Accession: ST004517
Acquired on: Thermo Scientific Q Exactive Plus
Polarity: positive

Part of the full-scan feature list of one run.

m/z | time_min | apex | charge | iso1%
88.0757 | 0.26 | 1.6e6 | - | -
88.0758 | 0.34 | 1.7e6 | - | -
114.0913 | 0.50 | 2.5e6 | - | -
110.0082 | 0.62 | 4.0e6 | - | -
277.4875 | 0.62 | 6.1e5 | - | -
146.1652 | 0.63 | 2.2e6 | 1 | 6
118.0349 | 0.65 | 4.1e6 | 1 | 11
103.5516 | 0.65 | 5.9e5 | - | -
257.9773 | 0.66 | 4.5e6 | - | -
283.0263 | 0.66 | 4.2e6 | 1 | 23
124.0412 | 0.66 | 4.1e6 | - | -
141.0509 | 0.66 | 3.8e6 | 1 | 17
260.0104 | 0.66 | 3.7e6 | 1 | 22
286.9586 | 0.66 | 3.7e6 | - | -
105.0033 | 0.66 | 3.7e6 | 1 | 12
216.9508 | 0.66 | 3.6e6 | - | -
218.1089 | 0.66 | 3.5e6 | 2 | 24
400.9391 | 0.66 | 3.5e6 | - | -
251.1603 | 0.66 | 3.4e6 | 1 | 14
268.9481 | 0.66 | 3.3e6 | - | -
84.0377 | 0.66 | 3.2e6 | - | -
424.9559 | 0.66 | 3.1e6 | - | -
425.9522 | 0.66 | 2.7e6 | - | -
202.9705 | 0.66 | 2.6e6 | - | -
201.9736 | 0.66 | 2.6e6 | - | -
170.0463 | 0.66 | 2.4e6 | - | -
156.0143 | 0.66 | 2.1e6 | - | -
382.9278 | 0.66 | 2.1e6 | - | -
87.9936 | 0.66 | 2.1e6 | - | -
88.9903 | 0.66 | 2.1e6 | - | -
309.9745 | 0.66 | 2.0e6 | - | -
128.5195 | 0.66 | 2.0e6 | - | -
100.5477 | 0.66 | 2.0e6 | - | -
245.9950 | 0.66 | 1.9e6 | - | -
147.0306 | 0.66 | 1.8e6 | - | -
288.9559 | 0.66 | 1.8e6 | - | -
142.0350 | 0.66 | 1.8e6 | - | -
140.0275 | 0.66 | 1.7e6 | - | -
287.9596 | 0.66 | 1.7e6 | - | -
402.9365 | 0.66 | 1.6e6 | - | -
426.9536 | 0.66 | 1.5e6 | - | -
140.5260 | 0.66 | 1.5e6 | - | -
145.7416 | 0.66 | 1.5e6 | 3 | 32
337.9695 | 0.66 | 1.4e6 | - | -
187.0565 | 0.66 | 1.3e6 | - | -
149.5975 | 0.66 | 1.3e6 | - | -
184.9598 | 0.66 | 1.3e6 | - | -
355.9801 | 0.66 | 1.3e6 | - | -
269.9488 | 0.66 | 1.3e6 | - | -
124.0244 | 0.66 | 1.2e6 | - | -
306.9570 | 0.66 | 1.2e6 | - | -
310.9757 | 0.66 | 1.1e6 | - | -
114.0218 | 0.66 | 1.1e6 | - | -
84.0346 | 0.66 | 1.1e6 | - | -
280.9935 | 0.66 | 1.0e6 | - | -
95.5455 | 0.66 | 1.0e6 | - | -
234.9614 | 0.66 | 1.0e6 | - | -
270.9453 | 0.66 | 9.5e5 | - | -
311.9723 | 0.66 | 9.4e5 | - | -
165.0510 | 0.66 | 8.5e5 | - | -
314.9538 | 0.66 | 8.0e5 | - | -
327.9850 | 0.66 | 8.0e5 | - | -
225.1167 | 0.66 | 8.0e5 | - | -
356.9814 | 0.66 | 7.7e5 | - | -
119.1179 | 0.66 | 7.7e5 | - | -
93.0429 | 0.66 | 7.6e5 | - | -
104.0491 | 0.66 | 6.3e5 | - | -
298.1874 | 0.66 | 6.3e5 | - | -
192.0618 | 0.66 | 6.1e5 | - | -
304.9693 | 0.66 | 6.0e5 | - | -
114.5584 | 0.66 | 5.7e5 | - | -
182.5901 | 0.66 | 5.2e5 | - | -
81.5209 | 0.68 | 4.2e6 | - | -
109.0811 | 0.68 | 4.1e6 | - | -
151.9498 | 0.68 | 3.5e6 | 1 | 13
190.9793 | 0.68 | 3.1e6 | - | -
263.9334 | 0.68 | 3.0e6 | - | -
198.9400 | 0.68 | 2.8e6 | - | -
265.9302 | 0.68 | 2.2e6 | - | -
124.0863 | 0.68 | 2.2e6 | - | -
221.1496 | 0.68 | 2.1e6 | - | -
95.0604 | 0.68 | 1.9e6 | - | -
192.9763 | 0.68 | 1.8e6 | - | -
281.9440 | 0.68 | 1.6e6 | - | -
91.0276 | 0.68 | 1.6e6 | - | -
171.0979 | 0.68 | 1.6e6 | - | -
267.9288 | 0.68 | 1.4e6 | - | -
167.9634 | 0.68 | 1.3e6 | - | -
304.9600 | 0.68 | 1.3e6 | - | -
194.9751 | 0.68 | 1.2e6 | - | -
105.9630 | 0.68 | 1.2e6 | - | -
283.9409 | 0.68 | 1.0e6 | - | -
136.0081 | 0.68 | 1.0e6 | - | -
142.0976 | 0.68 | 8.7e5 | - | -
185.0234 | 0.68 | 8.4e5 | - | -
240.9531 | 0.68 | 8.4e5 | - | -
97.9914 | 0.68 | 8.2e5 | - | -
98.0965 | 0.68 | 8.1e5 | - | -
231.1398 | 0.68 | 7.9e5 | - | -
109.5827 | 0.68 | 7.5e5 | - | -
169.9603 | 0.68 | 7.5e5 | - | -
103.5505 | 0.68 | 6.8e5 | - | -
107.9599 | 0.68 | 6.7e5 | - | -
91.0705 | 0.68 | 6.1e5 | - | -
119.0140 | 0.68 | 5.8e5 | - | -
247.1655 | 0.68 | 5.5e5 | - | -
126.5946 | 0.68 | 5.4e5 | - | -
150.4136 | 0.68 | 5.2e5 | - | -
114.1026 | 0.69 | 4.5e6 | - | -
204.1344 | 0.69 | 3.4e6 | - | -
138.5815 | 0.69 | 2.5e6 | - | -
102.5709 | 0.69 | 1.8e6 | - | -
170.0868 | 0.69 | 7.9e5 | - | -
185.0916 | 0.69 | 5.0e5 | - | -
129.1023 | 0.70 | 4.8e6 | - | -
114.0607 | 0.70 | 4.6e6 | - | -
85.0844 | 0.70 | 3.5e6 | - | -
123.0785 | 0.70 | 3.4e6 | - | -
276.1557 | 0.70 | 3.2e6 | - | -
389.1668 | 0.70 | 2.8e6 | - | -
121.0685 | 0.70 | 2.7e6 | - | -
128.0707 | 0.70 | 2.5e6 | - | -
471.2186 | 0.70 | 2.2e6 | - | -
190.1188 | 0.70 | 2.1e6 | - | -
262.1401 | 0.70 | 2.0e6 | - | -
213.0983 | 0.70 | 1.6e6 | - | -
161.1286 | 0.70 | 1.4e6 | - | -
212.1031 | 0.70 | 1.2e6 | - | -
342.1397 | 0.70 | 1.1e6 | - | -
291.1553 | 0.70 | 8.9e5 | - | -
243.1090 | 0.70 | 8.9e5 | - | -
84.0446 | 0.70 | 8.7e5 | - | -
167.0923 | 0.70 | 7.6e5 | - | -
170.5847 | 0.70 | 6.3e5 | - | -
160.0845 | 0.71 | 1.2e6 | - | -
123.5943 | 0.71 | 1.1e6 | - | -
241.1298 | 0.71 | 9.5e5 | - | -
257.1247 | 0.71 | 8.3e5 | - | -
134.0582 | 0.71 | 6.4e5 | - | -
205.1550 | 0.71 | 5.2e5 | - | -
227.1153 | 0.72 | 3.7e6 | 1 | 11
178.0590 | 0.72 | 3.4e6 | - | -
194.0329 | 0.72 | 2.6e6 | - | -
185.0690 | 0.72 | 2.2e6 | - | -
155.0793 | 0.72 | 1.2e6 | - | -
211.1419 | 0.72 | 1.1e6 | - | -
190.1572 | 0.72 | 6.6e5 | - | -
176.1164 | 0.72 | 6.6e5 | - | -
182.0926 | 0.72 | 5.5e5 | - | -
90.9768 | 0.74 | 4.5e6 | - | -
213.0752 | 0.74 | 3.6e6 | - | -
218.0429 | 0.74 | 2.7e6 | - | -
197.1012 | 0.74 | 2.1e6 | - | -
84.9115 | 0.74 | 2.0e6 | - | -
202.0697 | 0.74 | 7.3e5 | - | -
266.1601 | 0.75 | 3.8e6 | - | -
188.1158 | 0.75 | 2.3e6 | - | -
259.0695 | 0.75 | 1.9e6 | - | -
151.6258 | 0.75 | 1.9e6 | - | -
169.0977 | 0.75 | 1.7e6 | - | -
303.1554 | 0.75 | 1.2e6 | 1 | 28
191.5899 | 0.75 | 1.2e6 | - | -
284.1374 | 0.75 | 1.1e6 | - | -
273.1448 | 0.75 | 8.0e5 | - | -
122.5865 | 0.76 | 2.5e6 | - | -
277.1396 | 0.76 | 2.4e6 | - | -
211.0572 | 0.76 | 1.9e6 | - | -
99.5838 | 0.76 | 1.4e6 | - | -
241.0313 | 0.76 | 1.3e6 | - | -
252.1345 | 0.76 | 1.2e6 | - | -
163.0715 | 0.76 | 1.1e6 | - | -
336.1403 | 0.76 | 1.1e6 | - | -
466.2144 | 0.76 | 9.7e5 | - | -
273.1196 | 0.76 | 8.9e5 | - | -
150.0764 | 0.76 | 7.6e5 | - | -
255.1341 | 0.77 | 3.8e6 | - | -
225.1236 | 0.77 | 3.1e6 | - | -
167.0738 | 0.77 | 3.0e6 | - | -
215.0697 | 0.77 | 2.4e6 | - | -
220.0818 | 0.77 | 1.9e6 | - | -
221.0772 | 0.77 | 1.9e6 | - | -
395.0590 | 0.77 | 1.1e6 | - | -
105.0678 | 0.77 | 9.8e5 | - | -
136.5897 | 0.77 | 9.0e5 | - | -
337.1719 | 0.77 | 7.5e5 | - | -
158.0926 | 0.77 | 5.8e5 | - | -
85.0480 | 0.78 | 4.8e6 | - | -
177.0872 | 0.78 | 4.8e6 | - | -
166.0535 | 0.78 | 4.4e6 | - | -
262.1036 | 0.78 | 3.7e6 | - | -
200.6133 | 0.78 | 3.5e6 | - | -
705.1855 | 0.78 | 3.1e6 | 1 | 26
289.1509 | 0.78 | 3.0e6 | - | -
149.0579 | 0.78 | 2.8e6 | - | -
234.0976 | 0.78 | 2.7e6 | - | -
218.6241 | 0.78 | 2.7e6 | - | -
814.2823 | 0.78 | 2.6e6 | 1 | 29
229.0224 | 0.78 | 2.4e6 | - | -
248.0882 | 0.78 | 2.4e6 | - | -
309.1295 | 0.78 | 2.3e6 | - | -
131.0340 | 0.78 | 2.1e6 | - | -
164.0920 | 0.78 | 2.1e6 | - | -
248.1244 | 0.78 | 2.0e6 | - | -
357.2248 | 0.78 | 2.0e6 | - | -
143.0816 | 0.78 | 1.9e6 | - | -
259.1404 | 0.78 | 1.8e6 | - | -
189.0872 | 0.78 | 1.7e6 | - | -
177.1004 | 0.78 | 1.6e6 | - | -
301.1510 | 0.78 | 1.6e6 | - | -
187.0578 | 0.78 | 1.6e6 | - | -
207.0978 | 0.78 | 1.5e6 | - | -
279.0479 | 0.78 | 1.3e6 | - | -
296.0979 | 0.78 | 1.3e6 | - | -
335.1197 | 0.78 | 1.3e6 | - | -
278.0985 | 0.78 | 1.3e6 | - | -
326.0308 | 0.78 | 1.3e6 | - | -
234.1086 | 0.78 | 1.2e6 | - | -
295.1139 | 0.78 | 1.2e6 | - | -
131.5424 | 0.78 | 1.2e6 | - | -
513.1219 | 0.78 | 1.1e6 | - | -
173.0559 | 0.78 | 1.1e6 | - | -
305.1096 | 0.78 | 1.0e6 | - | -
274.1876 | 0.78 | 9.9e5 | - | -
299.0734 | 0.78 | 9.5e5 | - | -
291.1189 | 0.78 | 7.8e5 | - | -
145.0609 | 0.78 | 6.8e5 | - | -
138.0546 | 0.80 | 4.4e6 | - | -
236.1132 | 0.80 | 4.2e6 | - | -
282.1187 | 0.80 | 4.2e6 | - | -
221.1135 | 0.80 | 3.7e6 | - | -
527.1583 | 0.80 | 3.7e6 | 1 | 21
127.0391 | 0.80 | 3.5e6 | - | -
145.0496 | 0.80 | 3.4e6 | - | -
187.0715 | 0.80 | 3.2e6 | - | -
180.0868 | 0.80 | 3.1e6 | - | -
319.1251 | 0.80 | 2.9e6 | - | -
304.1506 | 0.80 | 2.9e6 | - | -
129.0660 | 0.80 | 2.8e6 | - | -
192.0868 | 0.80 | 2.4e6 | - | -
689.2114 | 0.80 | 2.3e6 | 1 | 33
367.1350 | 0.80 | 2.2e6 | - | -
256.1027 | 0.80 | 2.2e6 | - | -
584.1593 | 0.80 | 1.9e6 | - | -
320.1454 | 0.80 | 1.7e6 | - | -
192.0556 | 0.80 | 1.6e6 | - | -
546.2028 | 0.80 | 1.6e6 | - | -
218.1138 | 0.80 | 1.5e6 | - | -
288.0751 | 0.80 | 1.4e6 | - | -
178.0712 | 0.80 | 1.3e6 | - | -
250.0924 | 0.80 | 1.3e6 | - | -
101.0711 | 0.80 | 9.2e5 | - | -
418.1557 | 0.80 | 8.7e5 | - | -
476.1615 | 0.80 | 8.2e5 | - | -
300.1293 | 0.80 | 6.3e5 | - | -
867.2377 | 0.80 | 5.6e5 | - | -
308.1346 | 0.80 | 5.1e5 | - | -
305.1346 | 0.81 | 3.6e6 | 1 | 16
175.5950 | 0.81 | 3.6e6 | - | -
332.0954 | 0.81 | 3.4e6 | - | -
208.6109 | 0.81 | 3.1e6 | - | -
199.6056 | 0.81 | 2.5e6 | - | -
531.2030 | 0.81 | 2.4e6 | - | -
323.1450 | 0.81 | 2.4e6 | - | -
325.1136 | 0.81 | 2.3e6 | - | -
406.1323 | 0.81 | 2.1e6 | - | -
351.0690 | 0.81 | 1.9e6 | - | -
360.1504 | 0.81 | 1.7e6 | - | -
272.0878 | 0.81 | 1.5e6 | - | -
424.1531 | 0.81 | 1.2e6 | - | -
366.1400 | 0.81 | 1.1e6 | - | -
594.2240 | 0.81 | 7.7e5 | - | -
335.1561 | 0.82 | 4.0e6 | - | -
126.0550 | 0.82 | 3.9e6 | - | -
262.0515 | 0.82 | 3.8e6 | - | -
198.0877 | 0.82 | 3.7e6 | - | -
117.0677 | 0.82 | 3.6e6 | - | -
325.1608 | 0.82 | 3.3e6 | - | -
96.0444 | 0.82 | 2.8e6 | - | -
224.0589 | 0.82 | 2.2e6 | - | -
462.1822 | 0.82 | 1.3e6 | - | -
353.1560 | 0.82 | 1.1e6 | - | -
291.1300 | 0.82 | 6.3e5 | - | -
448.1667 | 0.82 | 5.8e5 | - | -
201.0870 | 0.83 | 4.5e6 | - | -
190.1074 | 0.83 | 4.3e6 | - | -
292.1140 | 0.83 | 3.5e6 | - | -
236.1495 | 0.83 | 3.4e6 | - | -
263.0876 | 0.83 | 3.3e6 | - | -
278.1237 | 0.83 | 3.3e6 | - | -
320.1091 | 0.83 | 1.5e6 | - | -
238.0923 | 0.83 | 1.4e6 | - | -
234.1337 | 0.83 | 9.9e5 | - | -
409.1821 | 0.84 | 4.6e6 | - | -
152.0548 | 0.84 | 4.5e6 | - | -
250.1289 | 0.84 | 4.5e6 | - | -
95.0604 | 0.84 | 4.3e6 | - | -
490.2134 | 0.84 | 4.0e6 | - | -
148.0969 | 0.84 | 3.6e6 | - | -
206.1025 | 0.84 | 3.5e6 | - | -
174.0763 | 0.84 | 3.5e6 | - | -
146.1308 | 0.84 | 3.5e6 | - | -
226.1188 | 0.84 | 3.2e6 | - | -
119.0835 | 0.84 | 3.2e6 | - | -
520.2238 | 0.84 | 2.6e6 | - | -
232.1294 | 0.84 | 2.4e6 | - | -
268.1039 | 0.84 | 2.4e6 | - | -
400.1822 | 0.84 | 2.1e6 | - | -
432.1719 | 0.84 | 2.1e6 | - | -
231.1343 | 0.84 | 2.1e6 | - | -
307.1867 | 0.84 | 2.1e6 | - | -
188.0919 | 0.84 | 1.9e6 | - | -
158.0813 | 0.84 | 1.6e6 | - | -
194.0484 | 0.84 | 1.6e6 | - | -
81.0450 | 0.84 | 1.6e6 | - | -
214.0823 | 0.84 | 1.5e6 | - | -
516.2287 | 0.84 | 1.5e6 | - | -
504.2292 | 0.84 | 1.5e6 | - | -
220.1181 | 0.84 | 1.2e6 | - | -
102.0914 | 0.84 | 1.2e6 | - | -
307.1502 | 0.84 | 1.2e6 | - | -
248.1133 | 0.84 | 1.1e6 | - | -
292.0851 | 0.84 | 1.1e6 | - | -
258.1089 | 0.84 | 1.1e6 | - | -
460.2027 | 0.84 | 9.7e5 | - | -
248.0590 | 0.84 | 9.7e5 | - | -
81.0338 | 0.84 | 9.0e5 | - | -
265.0920 | 0.84 | 8.5e5 | - | -
146.0271 | 0.84 | 7.2e5 | - | -
441.1969 | 0.85 | 4.6e6 | - | -
292.1029 | 0.85 | 3.6e6 | - | -
286.1400 | 0.85 | 3.6e6 | - | -
783.3134 | 0.85 | 3.5e6 | - | -
246.1453 | 0.85 | 3.4e6 | - | -
218.1026 | 0.85 | 3.1e6 | - | -
563.2188 | 0.85 | 3.0e6 | - | -
401.1658 | 0.85 | 2.9e6 | - | -
277.1761 | 0.85 | 2.9e6 | - | -
190.0712 | 0.85 | 2.5e6 | - | -
305.0983 | 0.85 | 2.4e6 | - | -
290.1349 | 0.85 | 2.3e6 | - | -
113.0598 | 0.85 | 2.2e6 | - | -
351.1764 | 0.85 | 2.2e6 | - | -
545.2076 | 0.85 | 2.2e6 | - | -
603.2488 | 0.85 | 2.0e6 | - | -
232.1184 | 0.85 | 1.9e6 | - | -
170.0814 | 0.85 | 1.8e6 | - | -
375.2241 | 0.85 | 1.7e6 | - | -
111.0442 | 0.85 | 1.7e6 | - | -
155.0704 | 0.85 | 1.6e6 | - | -
476.1978 | 0.85 | 1.6e6 | - | -
172.0607 | 0.85 | 1.6e6 | - | -
117.0547 | 0.85 | 1.5e6 | - | -
109.0285 | 0.85 | 1.5e6 | - | -
276.1445 | 0.85 | 1.4e6 | - | -
659.2161 | 0.85 | 1.4e6 | - | -
361.1719 | 0.85 | 1.4e6 | - | -
276.1558 | 0.85 | 1.4e6 | - | -
289.1397 | 0.85 | 1.3e6 | - | -
238.1287 | 0.85 | 1.3e6 | - | -
279.1438 | 0.85 | 1.3e6 | - | -
99.0442 | 0.85 | 1.1e6 | - | -
381.1870 | 0.85 | 1.1e6 | - | -
334.1610 | 0.85 | 1.1e6 | - | -
580.2448 | 0.85 | 1.1e6 | - | -
302.1350 | 0.85 | 1.0e6 | - | -
318.1300 | 0.85 | 9.8e5 | - | -
436.1839 | 0.85 | 9.4e5 | - | -
251.1392 | 0.86 | 1.3e6 | - | -
359.0912 | 0.87 | 1.3e6 | - | -
272.1606 | 0.89 | 5.0e5 | - | -
353.1922 | 0.90 | 3.0e6 | 1 | 17
173.0786 | 0.90 | 1.9e6 | - | -
324.0961 | 0.90 | 1.6e6 | - | -
316.6845 | 0.90 | 1.5e6 | - | -
87.0936 | 0.90 | 1.0e6 | - | -
94.0452 | 0.90 | 1.0e6 | - | -
226.0713 | 0.90 | 8.4e5 | - | -
170.0451 | 0.90 | 8.2e5 | - | -
268.1408 | 0.90 | 7.7e5 | - | -
474.2188 | 0.90 | 7.1e5 | - | -
110.0089 | 0.90 | 6.6e5 | - | -
474.1733 | 0.90 | 6.1e5 | - | -
151.0356 | 0.90 | 5.3e5 | - | -
217.1551 | 0.91 | 3.7e6 | 1 | 11
151.0967 | 0.91 | 2.7e6 | - | -
189.0526 | 0.91 | 2.1e6 | - | -
282.1914 | 0.91 | 1.9e6 | - | -
247.1116 | 0.91 | 1.7e6 | - | -
264.1445 | 0.91 | 1.7e6 | - | -
408.1980 | 0.91 | 1.6e6 | - | -
423.1975 | 0.91 | 1.5e6 | - | -
694.3131 | 0.91 | 1.5e6 | - | -
296.1706 | 0.91 | 1.1e6 | - | -
752.3552 | 0.91 | 1.0e6 | - | -
173.1651 | 0.91 | 1.0e6 | - | -
188.0556 | 0.91 | 9.1e5 | - | -
168.1233 | 0.91 | 7.8e5 | - | -
175.0019 | 0.91 | 7.4e5 | - | -
226.0118 | 0.91 | 5.9e5 | - | -
312.1657 | 0.91 | 5.8e5 | - | -
